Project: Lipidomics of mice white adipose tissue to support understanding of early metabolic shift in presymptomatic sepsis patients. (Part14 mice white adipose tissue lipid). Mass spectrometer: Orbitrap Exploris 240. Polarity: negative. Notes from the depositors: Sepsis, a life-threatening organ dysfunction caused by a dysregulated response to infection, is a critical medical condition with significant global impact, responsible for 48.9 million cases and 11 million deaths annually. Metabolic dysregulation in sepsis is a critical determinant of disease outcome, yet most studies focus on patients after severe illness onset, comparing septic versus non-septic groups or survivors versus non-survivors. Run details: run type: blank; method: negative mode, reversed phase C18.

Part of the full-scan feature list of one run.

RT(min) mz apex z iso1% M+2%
4.70 695.129 3.9e5 1 58 45
4.70 704.026 3.7e5 1 57 -
4.70 714.054 2.9e5 - - -
4.70 716.052 1.7e5 - - -
4.70 695.994 1.3e5 - - -
4.71 921.030 7.0e5 1 93 -
4.71 924.023 2.3e5 - - -
4.72 871.183 4.3e5 - - -
4.72 890.091 3.1e5 1 84 -
4.73 743.138 5.0e5 - - -
4.73 945.066 3.2e5 - - -
4.73 671.098 3.1e5 - - -
4.73 849.084 2.4e5 - - -
4.73 924.141 2.3e5 - - -
4.74 822.185 1.0e6 - - -
4.74 203.074 8.5e5 - - -
4.74 201.071 6.5e5 - - -
4.74 731.066 5.9e5 - - -
4.74 857.115 5.5e5 1 83 -
4.74 732.067 5.3e5 - - -
4.74 837.174 4.5e5 - - -
4.74 880.061 4.0e5 1 83 -
4.75 915.191 5.2e5 - - -
4.75 298.047 5.0e5 - - -
4.75 839.173 4.5e5 - - -
4.75 288.937 4.4e5 - - -
4.75 838.176 4.0e5 - - -
4.75 461.116 2.3e5 - - -
4.76 581.140 4.7e5 - - -
4.76 970.100 4.4e5 1 66 -
4.76 848.088 4.3e5 - - -
4.76 909.074 4.0e5 - - -
4.76 886.112 4.0e5 1 87 80
4.76 941.147 3.2e5 - - -
4.76 906.062 3.0e5 - - -
4.76 783.188 2.9e5 - - -
4.76 320.887 2.1e5 - - -
4.77 828.196 8.3e5 - - -
4.77 823.185 5.3e5 1 41 -
4.77 847.086 4.0e5 - - -
4.77 952.096 3.8e5 1 76 -
4.77 243.053 3.8e5 - - -
4.77 784.188 3.7e5 1 72 -
4.77 507.121 3.7e5 - - -
4.77 227.493 3.3e5 - - -
4.77 201.052 2.1e5 - - -
4.78 923.142 3.1e5 - - -
4.78 378.918 2.8e5 - - -
4.79 879.155 3.2e5 - - -
4.79 847.161 3.2e5 - - -
4.79 508.876 2.8e5 - - -
4.81 942.067 5.9e5 1 75 92
4.81 872.185 2.5e5 - - -
4.81 916.186 1.7e5 - - -
4.81 638.834 1.4e5 - - -
4.82 897.081 9.2e5 1 52 -
4.82 923.030 4.0e5 - - -
4.82 905.061 3.7e5 - - -
4.82 954.095 2.6e5 - - -
4.82 960.071 1.9e5 1 83 -
4.83 920.029 1.2e6 - - -
4.83 907.059 3.4e5 - - -
4.83 890.092 2.9e5 - - -
4.83 917.169 1.7e5 - - -
4.83 846.165 1.4e5 - - -
4.84 909.063 2.0e5 1 48 -
4.84 917.090 1.0e5 - - -
4.85 918.032 7.1e5 1 72 -
4.85 942.148 1.5e5 1 80 -
4.85 928.063 1.2e5 - - -
4.86 714.054 4.5e5 1 58 67
4.86 893.152 1.7e5 1 79 74
4.86 724.083 1.3e5 1 73 40
4.87 695.129 6.0e5 1 56 38
4.87 704.025 5.4e5 1 58 98
4.87 695.994 1.8e5 1 46 51
4.87 693.997 1.3e5 - - -
4.90 653.089 2.0e5 1 63 -
4.90 901.985 1.2e5 - - -
4.90 326.188 1.1e5 - - -
4.91 806.135 5.6e5 1 67 51
4.91 699.094 3.4e5 1 72 64
4.91 869.009 2.6e5 1 76 -
4.91 974.020 2.6e5 1 92 98
4.91 787.147 2.0e5 1 68 -
4.91 937.013 1.7e5 - - -
4.91 963.990 1.6e5 1 93 103
4.91 967.986 1.3e5 1 58 -
4.91 953.061 1.0e5 - - -
4.93 934.066 8.7e5 1 69 60
4.93 779.115 8.4e5 - - -
4.93 857.131 8.3e5 1 77 51
4.93 781.113 8.1e5 1 55 33
4.93 780.116 7.2e5 - - -
4.93 938.089 6.6e5 1 55 89
4.93 877.114 5.5e5 1 81 72
4.93 871.007 2.9e5 1 65 64
4.93 948.118 2.5e5 1 90 88
4.93 919.166 2.3e5 1 59 63
4.93 921.004 2.3e5 - - -
4.93 581.049 2.2e5 1 46 -
4.93 203.082 1.8e5 - - -
4.93 939.013 1.7e5 1 52 -
4.93 828.094 1.5e5 1 64 55
4.93 928.982 1.5e5 - - -
4.93 717.105 1.4e5 - - -
4.93 984.050 1.1e5 - - -
4.94 930.057 3.3e5 1 93 73
4.94 912.017 2.8e5 1 84 -
4.94 808.036 2.7e5 1 58 106
4.94 879.037 2.0e5 - - -
4.95 818.065 3.5e5 1 80 83
4.95 799.140 2.2e5 1 78 65
4.95 938.015 1.3e5 - - -
4.96 990.026 1.6e5 1 74 63
4.98 988.029 1.0e5 1 88 -
4.99 748.052 1.0e5 1 71 -
5.00 920.032 2.7e5 1 59 -
5.00 750.050 1.1e5 1 51 57
5.04 207.837 5.4e5 - - -
5.04 848.057 2.7e5 1 63 88
5.04 858.087 1.8e5 1 69 60
5.05 215.868 4.3e5 - - -
5.05 225.897 2.2e5 - - -
5.05 239.949 1.9e5 - - -
5.05 221.889 1.5e5 - - -
5.07 205.840 5.3e5 - - -
5.07 893.154 1.4e5 1 82 72
5.09 255.822 1.6e5 - - -
5.10 929.968 2.3e5 1 59 55
5.10 927.971 1.8e5 1 76 -
5.10 229.874 1.7e5 - - -
5.10 938.000 1.5e5 1 65 83
5.10 817.156 1.4e5 1 83 85
5.11 219.845 6.5e5 - - -
5.11 803.105 3.2e5 - - -
5.11 804.106 2.7e5 1 68 -
5.11 849.111 2.3e5 1 72 53
5.11 922.079 1.2e5 1 55 -
5.12 953.121 3.5e5 1 78 78
5.12 720.079 3.2e5 1 55 60
5.12 999.130 2.0e5 1 71 71
5.12 219.892 1.5e5 - - -
5.12 729.031 1.3e5 - - -
5.14 738.135 6.5e5 - - -
5.14 778.044 5.1e5 1 50 105
5.14 798.101 3.4e5 1 51 39
5.14 782.040 3.0e5 1 51 38
5.14 792.071 2.8e5 1 43 24
5.14 689.156 1.9e5 1 69 97
5.14 767.172 1.3e5 - - -
5.14 737.060 1.2e5 1 56 39
5.15 693.997 9.6e5 1 55 -
5.15 788.073 9.0e5 1 62 81
5.15 764.036 6.6e5 1 57 80
5.15 739.136 5.0e5 1 63 28
5.15 769.147 4.8e5 1 55 47
5.15 210.950 4.6e5 - - -
5.15 702.030 3.8e5 1 51 -
5.15 712.059 3.8e5 1 60 -
5.15 774.065 3.6e5 1 58 46
5.15 256.955 3.4e5 - - -
5.15 756.005 2.9e5 1 50 45
5.15 221.025 2.9e5 - - -
5.15 662.083 2.7e5 1 66 41
5.15 579.161 2.7e5 1 46 32
5.15 653.180 2.6e5 1 45 -
5.15 745.112 2.3e5 1 70 66
5.15 209.834 2.0e5 - - -
5.15 686.060 2.0e5 1 58 80
5.15 231.917 1.7e5 - - -
5.15 716.174 1.5e5 - - -
5.15 934.084 1.4e5 - - -
5.16 667.135 1.0e6 1 52 42
5.16 461.116 3.4e5 1 50 31
5.16 754.008 2.5e5 1 72 -
5.16 709.181 2.1e5 - - -
5.16 623.168 1.9e5 1 57 58
5.16 493.242 1.9e5 - - -
5.16 710.182 1.7e5 1 56 -
5.16 502.137 1.4e5 1 35 -
5.16 239.903 1.1e5 - - -
5.16 533.155 1.0e5 - - -
5.17 671.099 8.1e5 1 56 50
5.17 916.006 5.9e5 1 55 43
5.17 905.111 3.4e5 1 82 -
5.17 924.041 2.8e5 1 79 98
5.17 727.032 2.2e5 - - -
5.17 903.980 2.1e5 1 66 -
5.17 859.129 1.9e5 1 50 -
5.17 907.975 1.8e5 - - -
5.17 977.169 1.3e5 - - -
5.17 908.117 1.1e5 - - -
5.18 914.009 4.7e5 1 70 -
5.18 818.066 1.9e5 - - -
5.18 998.093 1.6e5 1 51 49
5.18 996.096 1.4e5 1 98 -
5.18 719.079 1.4e5 - - -
5.18 741.077 1.1e5 - - -
5.19 221.842 4.6e5 - - -
5.19 217.866 2.8e5 - - -
5.19 299.002 1.8e5 - - -
5.19 935.084 1.3e5 1 76 46
5.23 263.889 1.3e5 - - -
5.23 832.979 1.1e5 - - -
5.23 305.936 1.0e5 - - -
5.24 838.011 7.1e5 1 66 108
5.24 829.980 4.3e5 1 55 -
5.24 842.006 3.9e5 1 46 -
5.24 827.982 2.9e5 1 81 -
5.24 774.039 2.6e5 1 67 78
5.24 848.041 2.5e5 1 52 103
5.24 829.115 2.4e5 1 71 -
5.25 755.114 3.3e5 1 61 38
5.25 852.036 1.3e5 - - -
5.25 833.977 1.1e5 - - -
5.27 313.968 1.0e5 - - -
5.28 891.010 6.0e5 1 62 -
5.28 831.112 4.6e5 1 83 -
5.28 907.975 2.0e5 1 53 -
5.28 928.013 1.6e5 - - -
5.28 420.841 1.1e5 - - -
5.29 866.008 6.0e5 1 65 -
5.29 653.089 3.7e5 1 57 48
5.29 203.074 3.4e5 - - -
5.29 930.013 2.4e5 1 82 -
5.29 365.884 1.9e5 - - -
5.29 946.019 1.8e5 1 92 -
5.29 489.829 1.4e5 - - -
5.30 203.087 9.3e5 - - -
5.30 876.038 7.7e5 1 65 -
5.30 811.128 6.1e5 1 64 28
5.30 815.141 5.3e5 1 68 68
5.30 833.034 5.3e5 1 68 81
5.30 802.122 3.7e5 1 56 78
5.30 904.114 3.2e5 - - -
5.30 901.038 3.1e5 1 77 79
5.30 948.018 2.6e5 - - -
5.30 938.043 2.3e5 1 83 76
5.30 897.019 2.2e5 - - -
5.30 576.863 2.0e5 - - -
5.30 828.154 1.9e5 - - -
5.30 201.071 1.8e5 - - -
5.30 849.110 1.7e5 1 80 -
5.30 819.067 1.6e5 - - -
5.30 905.053 1.5e5 - - -
5.30 870.945 1.4e5 - - -
5.30 308.908 1.0e5 - - -
5.31 893.007 4.9e5 1 56 44
5.31 903.980 2.5e5 - - -
5.31 903.115 2.4e5 - - -
5.31 837.031 2.3e5 - - -
5.31 808.037 1.8e5 - - -
5.31 227.493 1.3e5 - - -
5.31 593.122 1.2e5 - - -
5.32 905.977 3.3e5 1 64 -
5.32 730.179 2.3e5 1 69 -
5.32 929.015 1.8e5 - - -
5.34 810.036 2.1e5 - - -
5.34 809.037 1.4e5 - - -
5.35 201.802 1.0e5 - - -
5.39 934.083 1.8e5 1 69 -
5.39 881.162 1.2e5 - - -
5.39 811.038 1.1e5 - - -
5.40 729.178 3.0e5 - - -
5.40 924.057 2.4e5 1 81 101
5.40 1040.077 1.4e5 - - -
5.41 1019.020 5.5e5 - - -
5.41 820.074 3.6e5 1 50 -
5.41 876.154 2.1e5 - - -
5.41 830.103 1.8e5 - - -
5.41 872.053 1.8e5 1 59 102
5.41 741.213 1.5e5 1 54 51
5.41 857.182 1.4e5 1 82 52
5.41 1448.328 1.1e5 - - -
5.41 828.227 1.0e5 1 56 -
5.42 1007.148 6.0e5 1 75 86
5.42 804.106 5.6e5 1 77 40
5.42 1018.020 5.3e5 - - -
5.42 956.151 4.6e5 1 85 84
5.42 929.132 4.1e5 1 80 106
5.42 1438.301 3.7e5 1 119 -
5.42 785.179 3.1e5 1 57 51
5.42 846.155 2.6e5 1 66 76
5.42 1428.273 2.0e5 1 108 -
5.42 1449.330 1.6e5 1 88 74
5.42 856.180 1.3e5 - - -
5.42 939.160 1.1e5 1 70 80
5.43 842.127 8.1e5 1 71 46
5.43 1028.049 7.6e5 1 76 98
5.43 1020.018 7.3e5 1 68 54
5.43 803.105 6.6e5 - - -
5.43 884.053 4.2e5 - - -
5.43 845.076 2.9e5 1 53 61
5.43 882.052 2.8e5 1 78 -
5.43 297.047 2.6e5 1 23 16
5.43 1038.078 2.4e5 1 75 -
5.43 838.124 1.6e5 - - -
5.43 1420.377 1.6e5 1 89 57
5.43 838.046 1.2e5 1 80 -
5.43 1041.078 1.1e5 1 62 -
5.44 249.978 3.9e5 - - -
5.44 827.226 1.4e5 - - -
5.44 877.149 1.3e5 - - -
5.49 305.936 1.2e5 1 33 -
5.52 953.122 1.7e5 - - -
5.54 789.144 4.5e5 1 61 53
5.54 876.039 3.7e5 1 62 -
5.54 203.087 3.1e5 - - -
5.54 902.112 2.9e5 - - -
5.54 903.114 2.6e5 1 80 48
5.54 896.083 2.4e5 - - -
5.54 954.122 1.8e5 1 61 32
5.54 938.044 1.3e5 1 62 69
5.54 956.047 1.2e5 1 54 -
5.54 928.014 1.2e5 - - -
5.54 905.051 1.1e5 1 47 49
5.54 903.980 1.1e5 1 78 -
5.55 779.115 1.1e6 1 67 93
5.55 857.131 1.0e6 1 64 -
5.55 806.135 8.8e5 1 71 56
5.55 866.008 2.4e5 1 86 -
5.55 815.139 2.1e5 1 67 68
5.55 901.037 2.0e5 1 74 62
5.55 895.011 1.7e5 1 31 -
5.55 946.019 1.7e5 1 68 87
5.55 930.014 1.6e5 1 46 30
5.55 203.082 1.5e5 - - -
5.55 905.978 1.5e5 1 55 62
5.55 811.127 1.3e5 1 61 34
5.56 891.008 3.1e5 1 63 99
5.56 833.035 2.0e5 1 60 -
5.56 255.822 1.6e5 - - -
5.56 929.015 1.4e5 - - -
5.62 221.889 1.3e5 - - -
5.62 263.889 1.3e5 - - -
5.63 313.968 1.1e5 - - -
5.65 1007.148 2.7e5 1 91 -
5.66 1009.124 6.8e5 1 83 79
5.66 956.153 2.6e5 - - -
5.66 957.154 2.6e5 1 90 48
5.66 929.132 2.0e5 1 85 106
5.66 849.110 1.2e5 - - -
5.67 1020.018 1.1e6 1 69 52
5.67 1018.020 7.5e5 1 85 -
5.67 1038.078 4.3e5 1 95 82
5.67 257.819 1.9e5 - - -
5.67 850.111 1.1e5 1 68 39
5.68 1066.024 1.4e5 1 77 47
5.68 1064.026 1.0e5 1 96 -
5.69 303.939 1.9e5 - - -
5.70 231.917 1.6e5 - - -
5.73 882.060 2.8e5 - - -
5.73 779.115 1.1e5 - - -
5.74 868.003 4.0e5 1 72 -
5.74 871.001 3.1e5 - - -
5.74 789.144 2.3e5 1 74 54
5.74 862.096 2.1e5 1 59 67
5.74 861.108 1.5e5 - - -
5.74 781.113 1.1e5 1 52 -
5.74 854.058 1.1e5 1 48 58
5.75 829.980 9.4e5 1 62 67
5.75 827.982 7.3e5 1 68 -
5.75 858.068 3.0e5 1 52 44
5.75 857.131 1.9e5 1 68 -
5.75 801.120 1.7e5 1 72 -
5.75 836.016 1.5e5 1 60 -
5.75 872.999 1.1e5 - - -
5.75 898.023 1.1e5 1 60 98
5.76 937.998 3.3e5 1 72 93
5.76 944.020 3.3e5 1 75 57
5.76 817.158 3.1e5 1 78 59
5.76 929.968 2.5e5 1 60 45
5.76 883.059 2.2e5 - - -
5.76 927.969 2.0e5 1 78 -
5.76 979.997 1.7e5 1 66 75
5.76 919.074 1.6e5 1 80 82
5.76 746.119 1.4e5 - - -
5.76 978.000 1.4e5 1 66 -
5.76 980.131 1.4e5 1 85 61
5.76 948.023 1.4e5 1 66 39
5.76 979.131 1.2e5 - - -
5.76 727.107 1.2e5 - - -
5.77 863.162 4.1e5 1 83 65
5.77 952.051 2.7e5 1 88 107
5.77 942.022 2.4e5 1 86 -
5.77 747.115 1.7e5 1 39 21
5.77 990.026 1.6e5 1 69 66
5.77 988.028 1.4e5 1 75 -
5.79 261.892 1.8e5 - - -
5.81 204.974 1.1e5 - - -
5.82 1055.994 1.2e5 1 77 67
5.82 877.145 1.2e5 - - -
5.82 964.078 1.2e5 1 63 52
5.83 1038.078 7.9e5 1 88 87
5.83 1007.148 6.5e5 1 83 -
5.83 929.132 4.4e5 1 90 -
5.83 849.112 2.3e5 1 70 65
5.83 965.157 1.5e5 1 56 51
5.83 1064.027 1.5e5 1 67 85
